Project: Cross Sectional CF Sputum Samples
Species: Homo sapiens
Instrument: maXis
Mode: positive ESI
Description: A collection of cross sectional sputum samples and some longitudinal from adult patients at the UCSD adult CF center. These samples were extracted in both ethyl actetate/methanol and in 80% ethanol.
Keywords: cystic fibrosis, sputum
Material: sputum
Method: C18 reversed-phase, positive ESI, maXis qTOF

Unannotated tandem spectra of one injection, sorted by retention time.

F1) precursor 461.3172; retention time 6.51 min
1. picco 151.058: 15
2. picco 155.040: 14
3. picco 171.055: 13
4. picco 171.113: 12
5. picco 177.074: 16
6. picco 177.141: 14
7. picco 179.047: 16
8. picco 189.105: 14
9. picco 207.005: 12
10. picco 221.102: 13
11. picco 276.784: 15
12. picco 307.090: 14
13. picco 380.188: 13
14. picco 461.315: 100

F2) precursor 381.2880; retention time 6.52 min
1. picco 91.015: 30
2. picco 95.050: 37
3. picco 109.068: 100
4. picco 133.104: 46
5. picco 150.067: 36
6. picco 158.165: 32
7. picco 179.049: 40
8. picco 187.060: 36
9. picco 205.076: 34
10. picco 242.271: 35
11. picco 254.261: 35
12. picco 260.089: 36
13. picco 365.277: 38
14. picco 379.382: 30

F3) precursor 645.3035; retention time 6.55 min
1. picco 95.046: 3
2. picco 203.893: 3
3. picco 252.253: 13
4. picco 264.252: 100
5. picco 265.256: 11
6. picco 282.265: 20
7. picco 286.288: 4
8. picco 339.281: 4
9. picco 354.180: 4
10. picco 612.605: 4
11. picco 630.612: 8
12. picco 642.490: 3
13. picco 643.291: 20
14. picco 645.307: 26

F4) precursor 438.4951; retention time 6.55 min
1. picco 122.888: 3
2. picco 165.069: 3
3. picco 183.983: 3
4. picco 186.198: 3
5. picco 192.154: 3
6. picco 214.231: 5
7. picco 226.232: 7
8. picco 241.199: 3
9. picco 242.267: 6
10. picco 256.243: 3
11. picco 261.206: 3
12. picco 295.158: 3
13. picco 305.111: 3
14. picco 438.495: 100

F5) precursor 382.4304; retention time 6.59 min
1. picco 85.970: 11
2. picco 100.076: 13
3. picco 109.067: 11
4. picco 112.008: 11
5. picco 118.054: 10
6. picco 172.066: 9
7. picco 199.963: 9
8. picco 261.171: 11
9. picco 296.307: 10
10. picco 309.097: 10
11. picco 313.122: 9
12. picco 343.156: 12
13. picco 349.163: 11
14. picco 382.430: 100

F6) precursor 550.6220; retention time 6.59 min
1. picco 72.897: 5
2. picco 95.046: 8
3. picco 125.062: 5
4. picco 226.030: 5
5. picco 268.283: 7
6. picco 270.301: 8
7. picco 277.277: 5
8. picco 283.261: 5
9. picco 288.177: 5
10. picco 296.311: 8
11. picco 374.800: 5
12. picco 385.029: 5
13. picco 493.289: 5
14. picco 550.622: 100

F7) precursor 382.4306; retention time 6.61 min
1. picco 91.030: 11
2. picco 125.100: 14
3. picco 130.129: 11
4. picco 131.945: 12
5. picco 184.005: 12
6. picco 186.199: 10
7. picco 199.157: 12
8. picco 242.264: 19
9. picco 270.133: 13
10. picco 270.293: 19
11. picco 323.314: 10
12. picco 326.338: 11
13. picco 338.345: 13
14. picco 382.429: 100

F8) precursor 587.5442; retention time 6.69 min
1. picco 104.073: 12
2. picco 141.133: 11
3. picco 208.073: 11
4. picco 233.163: 11
5. picco 241.160: 11
6. picco 245.212: 11
7. picco 282.237: 11
8. picco 299.298: 13
9. picco 313.308: 13
10. picco 382.987: 12
11. picco 462.347: 11
12. picco 530.445: 11
13. picco 563.366: 11
14. picco 587.546: 100

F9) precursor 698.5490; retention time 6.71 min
1. picco 163.052: 23
2. picco 181.029: 22
3. picco 184.051: 100
4. picco 191.047: 24
5. picco 207.045: 43
6. picco 235.039: 37
7. picco 253.055: 93
8. picco 309.121: 26
9. picco 337.265: 42
10. picco 514.458: 38
11. picco 515.462: 23
12. picco 638.446: 48
13. picco 639.453: 29
14. picco 694.435: 25

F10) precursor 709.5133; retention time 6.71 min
1. picco 184.049: 100
2. picco 185.054: 16
3. picco 363.152: 12
4. picco 439.188: 23
5. picco 495.256: 23
6. picco 496.259: 38
7. picco 497.258: 18
8. picco 551.319: 58
9. picco 552.329: 22
10. picco 607.386: 67
11. picco 608.398: 20
12. picco 663.455: 75
13. picco 705.504: 15
14. picco 706.573: 15

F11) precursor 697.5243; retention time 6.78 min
1. picco 146.954: 23
2. picco 181.030: 16
3. picco 184.050: 25
4. picco 209.062: 18
5. picco 235.044: 27
6. picco 253.053: 100
7. picco 254.051: 19
8. picco 309.119: 26
9. picco 514.451: 54
10. picco 551.314: 20
11. picco 638.450: 28
12. picco 639.451: 18
13. picco 664.479: 22
14. picco 697.521: 35

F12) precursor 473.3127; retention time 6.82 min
1. picco 82.028: 6
2. picco 179.042: 7
3. picco 249.049: 31
4. picco 305.116: 65
5. picco 306.122: 14
6. picco 307.137: 6
7. picco 312.255: 10
8. picco 361.183: 100
9. picco 362.188: 16
10. picco 363.168: 8
11. picco 417.246: 17
12. picco 418.256: 8
13. picco 471.314: 7
14. picco 471.351: 8

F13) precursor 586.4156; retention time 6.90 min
1. picco 104.073: 61
2. picco 124.971: 26
3. picco 125.100: 27
4. picco 184.050: 40
5. picco 237.195: 40
6. picco 322.297: 28
7. picco 479.061: 28
8. picco 526.823: 30
9. picco 527.349: 100
10. picco 528.352: 28
11. picco 530.383: 27
12. picco 541.294: 32
13. picco 584.464: 30
14. picco 586.417: 39

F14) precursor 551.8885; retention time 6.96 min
1. picco 91.051: 45
2. picco 117.056: 83
3. picco 133.058: 100
4. picco 133.993: 46
5. picco 144.046: 52
6. picco 157.089: 45
7. picco 177.086: 64
8. picco 199.109: 48
9. picco 210.088: 46
10. picco 232.113: 48
11. picco 384.043: 45
12. picco 498.273: 55
13. picco 513.695: 44
14. picco 549.398: 45

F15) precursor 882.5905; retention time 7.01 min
1. picco 114.106: 16
2. picco 177.102: 12
3. picco 184.050: 99
4. picco 185.055: 16
5. picco 217.087: 28
6. picco 219.105: 20
7. picco 283.002: 26
8. picco 346.162: 13
9. picco 374.157: 13
10. picco 451.371: 32
11. picco 603.530: 14
12. picco 812.482: 13
13. picco 878.682: 14
14. picco 882.589: 100

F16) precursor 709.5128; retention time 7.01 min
1. picco 184.051: 63
2. picco 185.054: 12
3. picco 227.194: 9
4. picco 495.260: 38
5. picco 551.322: 74
6. picco 552.325: 21
7. picco 553.330: 8
8. picco 607.389: 100
9. picco 608.394: 43
10. picco 609.388: 16
11. picco 610.392: 10
12. picco 641.511: 11
13. picco 663.446: 74
14. picco 664.450: 24

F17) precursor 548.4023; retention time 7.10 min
1. picco 80.008: 13
2. picco 95.056: 14
3. picco 98.947: 17
4. picco 103.044: 14
5. picco 154.985: 14
6. picco 167.005: 13
7. picco 376.382: 100
8. picco 377.386: 44
9. picco 378.402: 28
10. picco 394.394: 43
11. picco 395.391: 38
12. picco 474.363: 31
13. picco 509.308: 18
14. picco 530.395: 15

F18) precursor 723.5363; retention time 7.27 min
1. picco 146.953: 14
2. picco 183.811: 9
3. picco 184.049: 100
4. picco 242.035: 10
5. picco 337.261: 15
6. picco 540.464: 22
7. picco 541.472: 12
8. picco 542.482: 13
9. picco 586.519: 9
10. picco 664.462: 16
11. picco 665.459: 14
12. picco 666.479: 17
13. picco 720.569: 10
14. picco 723.538: 10

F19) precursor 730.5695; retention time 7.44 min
1. picco 175.055: 13
2. picco 184.051: 100
3. picco 221.108: 15
4. picco 240.143: 12
5. picco 296.177: 13
6. picco 328.966: 12
7. picco 361.182: 12
8. picco 386.790: 12
9. picco 392.059: 12
10. picco 480.324: 11
11. picco 518.229: 14
12. picco 558.123: 11
13. picco 636.001: 12
14. picco 692.406: 15
